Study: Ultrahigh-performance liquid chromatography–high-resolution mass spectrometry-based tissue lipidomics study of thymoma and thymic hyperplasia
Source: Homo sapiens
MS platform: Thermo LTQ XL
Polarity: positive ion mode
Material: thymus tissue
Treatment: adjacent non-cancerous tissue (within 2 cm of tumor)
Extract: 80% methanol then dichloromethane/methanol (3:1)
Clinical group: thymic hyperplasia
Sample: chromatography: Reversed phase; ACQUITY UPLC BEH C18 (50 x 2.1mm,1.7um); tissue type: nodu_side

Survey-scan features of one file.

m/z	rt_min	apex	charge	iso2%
102.127	0.08	2.5e5	-	-
113.107	0.16	1.7e5	-	-
102.127	0.20	2.8e5	-	-
113.107	0.26	1.7e5	-	-
102.127	0.36	2.7e5	-	-
132.101	0.49	3.4e5	-	-
104.106	0.50	5.0e7	1	-
204.123	0.50	3.4e6	1	-
162.112	0.50	3.1e6	1	-
143.048	0.50	2.3e5	-	-
104.106	0.52	6.7e7	1	-
126.021	0.52	7.8e5	-	-
148.003	0.52	2.7e5	-	-
102.127	0.53	3.0e6	-	-
137.045	0.53	1.5e6	-	-
118.086	0.53	9.7e5	1	2
287.244	0.53	5.8e5	1	-
162.148	0.53	3.7e5	-	-
181.097	0.53	3.5e5	-	-
185.959	0.53	3.0e5	-	-
310.912	0.53	1.5e5	-	-
174.938	0.55	3.1e6	1	3
175.001	0.55	1.2e6	1	2
116.070	0.55	1.0e6	1	-
132.076	0.55	7.3e5	-	-
326.886	0.55	4.7e5	-	-
112.895	0.55	4.4e5	-	-
163.977	0.55	4.2e5	-	-
365.156	0.55	2.0e5	1	-
321.130	0.55	1.8e5	1	-
277.104	0.55	1.7e5	-	-
201.933	0.55	1.7e5	-	-
462.859	0.55	1.5e5	-	-
478.832	0.55	1.4e5	-	-
104.106	0.56	6.5e7	1	-
132.101	0.56	3.5e6	1	-
105.110	0.56	3.3e6	1	-
102.127	0.56	2.7e6	1	2
190.912	0.56	2.5e6	-	-
275.212	0.56	1.9e6	1	-
166.086	0.56	1.0e6	1	-
148.060	0.56	8.2e5	-	-
130.158	0.56	5.7e5	-	-
150.058	0.56	2.5e5	-	-
342.859	0.56	2.4e5	-	-
203.150	0.56	1.8e5	-	-
159.027	0.56	1.6e5	-	-
162.112	0.57	2.7e6	-	-
137.045	0.57	1.5e6	1	1
112.086	0.57	5.9e5	-	-
147.076	0.57	4.9e5	-	-
100.075	0.57	4.1e5	-	-
218.211	0.57	3.6e5	-	-
192.910	0.57	2.5e5	-	-
146.117	0.57	2.3e5	-	-
425.136	0.59	8.3e6	1	3
132.101	0.59	3.4e6	1	-
490.279	0.59	1.6e6	1	1
116.070	0.59	1.0e6	1	-
188.175	0.59	7.0e5	1	-
246.243	0.59	5.4e5	1	-
123.055	0.59	2.1e5	-	-
104.103	0.59	2.0e5	1	-
120.065	0.59	1.8e5	-	-
182.081	0.59	1.6e5	-	-
106.950	0.59	1.5e5	-	-
498.257	0.59	1.5e5	-	-
132.102	0.60	2.8e6	1	-
811.308	0.60	9.9e5	1	-
126.021	0.60	5.9e5	-	-
122.924	0.60	5.0e5	-	-
175.118	0.60	2.5e5	-	-
404.207	0.62	4.1e6	1	1
839.341	0.62	3.2e6	1	6
518.310	0.62	2.8e6	1	2
148.060	0.62	1.1e6	1	-
166.086	0.62	1.0e6	1	-
118.086	0.62	9.8e5	-	-
126.102	0.62	6.7e5	1	-
387.179	0.62	4.7e5	1	-
274.264	0.62	2.1e5	-	-
147.112	0.62	1.8e5	-	-
453.167	0.63	1.1e7	1	3
437.191	0.63	1.9e5	1	-
432.238	0.65	1.3e7	1	2
867.372	0.65	3.4e6	1	7
415.211	0.65	1.7e6	1	2
540.303	0.65	1.6e5	1	-
274.274	0.66	5.5e7	1	1
318.300	0.66	6.1e6	1	1
362.326	0.66	1.3e6	1	-
460.269	0.68	3.2e6	1	2
688.478	0.68	2.6e6	1	3
230.248	0.68	1.1e6	1	-
644.448	0.68	1.7e5	1	-
274.260	0.69	2.0e5	1	-
104.106	0.71	1.1e7	-	-
118.086	0.71	5.4e5	-	-
286.310	0.71	2.8e5	1	-
316.284	0.71	1.6e5	-	-
256.263	0.72	2.4e5	1	-
272.259	0.74	1.0e6	1	-
616.174	0.74	2.0e5	1	-
132.101	0.75	9.6e5	-	-
346.331	0.75	7.6e5	1	-
102.127	0.75	3.5e5	-	-
220.112	0.75	1.4e5	-	-
104.106	0.77	1.1e7	1	-
302.305	0.77	2.3e6	1	1
162.112	0.77	1.2e6	1	-
118.086	0.77	6.2e5	-	-
206.096	0.77	3.8e5	1	-
275.211	0.77	2.2e5	-	-
175.001	0.77	1.5e5	-	-
500.276	0.78	7.0e5	1	-
137.045	0.78	4.6e5	-	-
280.263	0.78	3.7e5	1	-
336.229	0.78	3.6e5	1	-
343.331	0.78	2.9e5	1	-
104.106	0.80	1.1e7	-	-
296.258	0.80	2.0e6	1	-
334.214	0.80	7.5e5	1	-
341.316	0.80	7.3e5	1	-
564.247	0.80	3.7e5	1	-
279.159	0.80	2.1e5	1	-
548.272	0.80	1.7e5	1	-
476.275	0.80	1.4e5	1	-
526.292	0.81	1.0e7	1	-
368.425	0.81	1.7e6	1	2
568.338	0.81	5.4e5	1	-
389.111	0.81	1.3e5	-	-
544.338	0.83	1.1e7	1	4
1027.578	0.83	1.2e6	1	-
540.247	0.83	8.2e5	1	3
524.274	0.83	4.2e5	1	11
582.293	0.83	2.8e5	1	-
416.336	0.83	1.6e5	1	-
1045.623	0.84	5.0e5	1	-
494.324	0.84	3.0e5	1	-
502.292	0.85	3.7e7	1	5
520.339	0.85	5.3e6	1	2
1003.580	0.85	5.1e6	1	10
111.510	0.85	2.9e5	-	-
308.279	0.85	2.2e5	1	-
1021.621	0.85	1.8e5	1	-
111.622	0.85	1.4e5	-	-
1029.593	0.87	1.3e6	1	-
570.353	0.87	5.9e5	1	-
298.274	0.87	4.1e5	1	-
979.576	0.87	4.0e5	1	14
300.289	0.87	3.0e5	1	-
374.362	0.87	1.6e5	1	-
478.292	0.88	4.0e6	1	2
330.336	0.88	9.3e5	1	-
502.279	0.88	2.1e5	-	-
528.307	0.90	8.6e6	1	3
546.353	0.90	2.4e6	1	2
414.320	0.90	2.1e5	1	-
1006.595	0.90	1.4e5	1	-
504.306	0.91	3.6e6	1	1
400.341	0.91	7.6e5	1	-
370.294	0.91	4.6e5	1	-
524.297	0.91	4.2e5	1	-
356.351	0.91	3.4e5	1	-
572.370	0.93	9.6e5	1	3
1031.605	0.93	2.5e5	1	26
496.339	0.96	1.8e7	1	4
530.322	0.96	1.2e7	1	4
534.293	0.96	3.4e5	1	5
1025.654	0.96	2.5e5	1	13
444.367	0.96	2.4e5	1	-
1059.637	0.96	2.3e5	1	17
278.247	0.96	1.7e5	1	-
522.354	0.97	7.5e6	1	2
454.292	0.99	2.3e6	1	1
1009.623	0.99	2.8e5	1	15
480.308	1.00	9.3e6	1	3
534.449	1.00	3.1e5	1	-
548.369	1.02	5.5e5	1	3
506.323	1.03	5.4e5	1	-
369.310	1.03	2.8e5	1	-
423.320	1.03	1.7e5	1	-
282.279	1.03	1.5e5	1	-
409.342	1.05	4.6e5	1	-
402.393	1.05	1.4e5	1	-
104.106	1.06	2.4e6	-	-
358.368	1.06	1.7e6	1	1
280.263	1.08	4.0e6	1	1
104.106	1.08	2.7e6	-	-
559.519	1.08	2.4e6	1	4
297.290	1.08	6.8e5	1	1
302.245	1.08	4.1e5	1	-
318.219	1.08	4.0e5	1	3
408.293	1.09	8.1e5	1	2
482.359	1.09	2.7e5	1	-
428.373	1.11	1.2e6	1	1
526.312	1.11	5.5e5	1	-
508.375	1.11	3.1e5	1	-
532.338	1.11	3.0e5	1	2
438.297	1.11	2.0e5	1	-
